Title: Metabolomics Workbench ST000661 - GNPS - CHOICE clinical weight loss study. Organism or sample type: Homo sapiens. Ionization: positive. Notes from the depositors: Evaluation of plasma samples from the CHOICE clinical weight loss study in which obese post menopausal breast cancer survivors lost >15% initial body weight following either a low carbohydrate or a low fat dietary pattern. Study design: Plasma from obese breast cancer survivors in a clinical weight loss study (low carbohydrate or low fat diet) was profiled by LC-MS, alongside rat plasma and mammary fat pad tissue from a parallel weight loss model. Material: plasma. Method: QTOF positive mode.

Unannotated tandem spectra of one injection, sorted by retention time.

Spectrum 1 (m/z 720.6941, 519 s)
[579.5356,999]; [720.6942,467]; [579.5616,223]; [184.0714,70]; [59.0637,51]

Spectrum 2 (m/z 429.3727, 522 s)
[429.3705,999]; [165.0915,781]; [371.0533,499]; [195.0390,261]; [235.0649,181]; [157.0025,138]; [193.0206,122]; [116.9713,119]; [177.0921,117]; [411.3712,89]; [156.9964,83]; [163.1123,70]; [237.0912,68]; [57.0719,50]; [217.0167,49]; [329.0069,40]; [310.9918,39]; [59.0593,17]

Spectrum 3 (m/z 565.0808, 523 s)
[371.0536,999]; [195.0354,259]; [329.0071,158]; [310.9959,83]; [565.0892,70]; [268.9491,37]; [116.9687,33]; [353.0393,31]

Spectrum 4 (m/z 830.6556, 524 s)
[195.0359,999]; [184.0729,480]; [116.9673,114]; [723.3383,77]; [618.6265,76]; [770.4358,68]; [771.4874,56]; [647.4919,39]; [617.9951,30]; [689.6357,27]; [125.0045,24]; [636.6403,23]; [573.4868,22]

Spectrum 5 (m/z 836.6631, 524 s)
[836.6519,999]; [642.6341,182]; [361.2740,130]; [476.3859,96]; [695.6290,40]; [184.0735,38]; [777.5969,28]; [653.6115,15]; [653.5344,13]; [777.5803,12]; [695.6761,10]; [378.4067,10]; [484.2908,9]; [547.4719,8]; [550.4149,7]; [819.6942,7]; [818.5021,7]; [484.2744,7]; [217.0244,6]; [119.0861,6]; [622.4742,6]; [269.2249,6]; [642.6728,6]; [777.5331,6]

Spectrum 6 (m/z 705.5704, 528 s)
[705.5708,999]; [579.3557,354]; [453.2157,227]; [327.0757,89]; [184.0725,85]; [435.2721,32]; [590.5142,16]; [431.1323,16]

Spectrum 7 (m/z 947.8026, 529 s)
[947.7942,999]; [503.3693,388]; [887.5707,67]; [681.4711,59]; [862.7242,44]; [745.4694,43]; [485.3534,39]; [59.0659,36]; [469.3743,29]; [459.3428,23]; [501.3572,20]; [519.3721,19]; [519.3525,18]; [467.3389,17]; [887.5833,13]; [885.8401,13]; [753.5732,12]; [630.4958,11]; [613.4586,11]; [468.3597,10]; [195.0323,9]

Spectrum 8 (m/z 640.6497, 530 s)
[640.6513,999]; [622.6409,793]; [195.0360,116]; [621.6293,73]; [604.6218,45]; [620.6359,43]; [267.2893,40]; [355.3772,35]; [285.2981,31]; [165.0931,31]; [286.2998,31]; [356.3778,29]; [284.3026,28]; [605.5435,18]; [580.3533,18]; [269.3088,16]

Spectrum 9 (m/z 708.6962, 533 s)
[708.6952,999]; [575.5012,909]; [435.3478,748]; [411.3462,552]; [409.3324,261]; [59.0651,155]; [603.5295,109]; [437.3607,100]; [463.3805,67]; [547.4730,61]; [263.2371,57]; [632.6306,48]; [650.6431,38]; [706.3780,33]; [573.6950,28]; [245.2280,26]; [99.0815,19]; [519.4326,19]; [439.3535,19]

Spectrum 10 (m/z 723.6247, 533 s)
[706.4861,999]; [663.4493,734]; [663.4744,298]; [607.4051,285]; [575.5036,277]; [435.3488,241]; [59.0682,89]; [59.0617,44]

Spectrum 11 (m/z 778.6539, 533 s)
[778.6508,999]; [743.6207,763]; [575.5020,608]; [547.4723,364]; [473.3307,363]; [221.0477,203]; [761.6260,114]; [761.6666,98]; [549.4864,97]; [521.4669,95]; [725.6022,77]; [519.4357,54]; [521.4539,52]; [461.3012,51]; [237.0418,46]; [432.3416,37]; [237.0610,18]; [209.0121,17]; [193.0176,16]; [760.6395,16]

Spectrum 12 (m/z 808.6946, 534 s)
[748.6135,999]; [808.7015,476]; [749.5106,226]; [184.0724,211]; [432.3510,154]; [625.5113,140]; [521.4536,114]; [614.6390,107]; [791.6725,101]; [563.4684,88]; [535.4284,88]; [537.4534,85]; [489.3925,77]; [509.4246,76]; [487.3774,69]; [549.4838,69]; [773.6556,54]; [623.4932,52]; [791.6177,50]; [721.4784,46]; [495.4327,45]; [621.4888,33]; [597.4903,32]; [767.6268,30]; [523.4747,29]; [748.5453,29]; [591.4971,27]; [313.2561,22]

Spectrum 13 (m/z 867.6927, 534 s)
[673.6291,999]; [672.6252,171]; [217.0178,85]

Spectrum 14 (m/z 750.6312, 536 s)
[709.3779,999]; [750.6374,225]; [310.3106,81]; [693.3553,37]

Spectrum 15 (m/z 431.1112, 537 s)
[237.0826,999]; [195.0364,620]; [116.9685,187]; [431.1095,70]; [134.9787,27]

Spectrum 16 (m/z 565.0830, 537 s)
[371.0539,999]; [195.0368,344]; [329.0073,164]; [565.0783,86]; [310.9980,74]; [116.9699,46]; [268.9507,37]; [353.0438,29]; [369.8921,22]

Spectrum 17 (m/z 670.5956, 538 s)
[670.5904,999]; [650.4633,639]; [397.3267,191]; [397.3430,176]; [264.2687,72]; [383.3019,58]; [383.3185,58]

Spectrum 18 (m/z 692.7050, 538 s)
[692.7043,999]; [59.0634,149]; [657.5873,118]; [59.0791,35]; [357.2574,14]; [339.2921,14]

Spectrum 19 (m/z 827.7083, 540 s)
[827.7024,999]; [549.4820,102]; [571.4678,83]; [573.5016,59]; [184.0736,50]; [261.2244,36]; [599.5072,20]; [809.7249,18]; [809.7022,18]; [608.5644,15]; [317.2456,15]; [769.5874,11]; [545.4631,10]; [515.4370,9]; [217.0327,6]; [757.6381,6]

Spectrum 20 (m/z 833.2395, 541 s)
[833.2382,999]; [355.0715,200]; [356.0678,90]; [281.0487,73]; [282.0513,64]; [221.0836,56]; [342.0156,54]; [341.0302,52]; [184.0714,43]; [222.0909,34]; [429.0919,32]; [326.9675,28]; [430.0784,21]; [267.0020,21]; [415.0412,21]; [400.9823,20]; [504.1195,17]; [503.1098,17]; [207.0323,15]; [147.0653,11]; [416.0332,10]; [522.1505,6]

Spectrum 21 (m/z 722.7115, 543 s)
[722.7083,999]; [463.3700,403]; [425.3570,333]; [423.3511,234]; [535.4817,231]; [575.5054,219]; [437.3630,211]; [59.0637,174]; [491.4052,166]; [425.3732,141]; [477.3943,138]; [449.3604,134]; [561.4844,130]; [547.4854,128]; [451.3822,110]; [452.2233,92]; [646.6382,88]; [505.4304,78]; [704.6722,76]; [533.4537,66]; [369.3521,66]; [603.5220,42]; [589.5413,42]; [581.5438,42]; [465.3952,37]; [184.0745,31]; [589.4985,28]; [519.4510,26]

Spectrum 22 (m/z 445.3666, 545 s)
[445.3652,999]; [341.0158,373]; [429.0832,344]; [399.3712,249]; [417.3771,212]; [175.1109,165]; [195.0336,145]; [417.4002,127]; [231.1367,126]; [403.3564,125]; [116.9708,112]; [307.2959,109]; [55.0627,108]; [151.0854,102]; [95.0868,81]; [297.0096,72]; [251.1291,66]; [147.0674,50]; [427.3612,43]; [263.1954,34]

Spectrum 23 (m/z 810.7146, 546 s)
[184.0732,999]; [489.3937,633]; [810.7209,582]; [537.4540,505]; [565.4883,372]; [623.5057,362]; [793.6362,288]; [523.4759,200]; [597.4846,179]; [599.4918,144]; [513.3993,139]; [337.2724,132]; [751.5320,125]; [491.4073,108]; [651.5312,102]; [515.4011,97]; [551.4990,92]; [287.2361,86]; [573.4861,80]; [751.5698,77]; [495.4376,70]; [203.1775,69]; [465.3864,61]; [793.6706,56]; [269.2283,55]; [627.5366,53]; [124.9986,51]; [463.3821,46]

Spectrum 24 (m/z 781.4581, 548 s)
[781.4598,999]; [587.0506,102]; [407.4250,57]; [743.4590,39]; [598.4971,35]; [550.4888,26]; [389.4129,25]; [549.4826,24]; [722.5139,23]; [576.5021,23]; [779.0005,13]; [382.8484,13]; [721.4650,13]; [184.0735,11]; [779.1384,11]; [764.6418,11]; [746.6307,10]; [551.5270,8]; [393.0377,8]; [209.2220,7]; [550.5272,7]; [339.9970,5]; [721.4764,5]

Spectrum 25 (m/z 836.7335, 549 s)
[836.7294,999]; [563.4638,261]; [549.4858,188]; [537.4491,163]; [591.4957,140]; [565.4794,139]; [819.7054,51]; [523.4711,41]; [517.4222,38]; [577.5161,28]; [819.6472,19]; [621.4857,19]; [515.4089,19]; [597.4885,18]; [184.0721,18]; [595.4656,12]; [777.5769,10]; [521.4577,10]; [337.2722,10]; [543.4380,10]; [253.2149,9]; [541.4200,9]; [539.4152,8]; [653.6072,7]; [801.6976,7]; [491.4075,6]; [623.4964,5]

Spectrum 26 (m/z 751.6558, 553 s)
[751.6548,999]; [59.0648,98]; [610.5222,35]; [579.5222,34]; [716.5856,25]; [165.0909,18]; [310.3095,17]; [59.0764,13]

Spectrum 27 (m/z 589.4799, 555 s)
[589.4824,999]; [395.0722,845]; [201.0452,328]; [469.0599,46]; [253.2077,30]; [140.9885,22]; [127.1126,21]

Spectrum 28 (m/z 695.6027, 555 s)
[580.5368,999]; [695.6094,143]; [59.0656,36]; [579.5133,20]

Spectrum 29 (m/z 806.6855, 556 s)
[806.6876,999]; [575.5045,932]; [549.4866,290]; [577.5154,215]; [184.0729,128]; [521.4589,112]; [603.5252,106]; [495.4423,90]; [789.6498,71]; [623.4924,70]; [547.4674,68]; [493.4224,39]; [804.0571,38]; [789.7061,32]; [239.2334,28]; [603.5538,26]; [771.6463,25]; [533.3041,24]; [523.4652,24]; [743.4693,23]; [746.6071,21]; [721.4986,20]

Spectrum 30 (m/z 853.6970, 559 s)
[853.6970,999]; [659.6505,154]; [793.5558,65]; [577.5114,56]; [768.6088,51]; [217.0181,34]; [59.0640,24]; [658.6385,23]; [836.6904,22]; [836.6503,22]; [184.0728,19]; [768.6303,16]; [793.4761,13]; [763.4885,13]; [659.5950,12]; [768.5701,11]; [598.4947,10]; [795.6332,10]; [59.0740,10]; [768.6659,10]; [597.4797,8]; [551.4937,8]; [835.6973,7]; [184.0901,6]; [175.1492,6]; [285.2173,6]
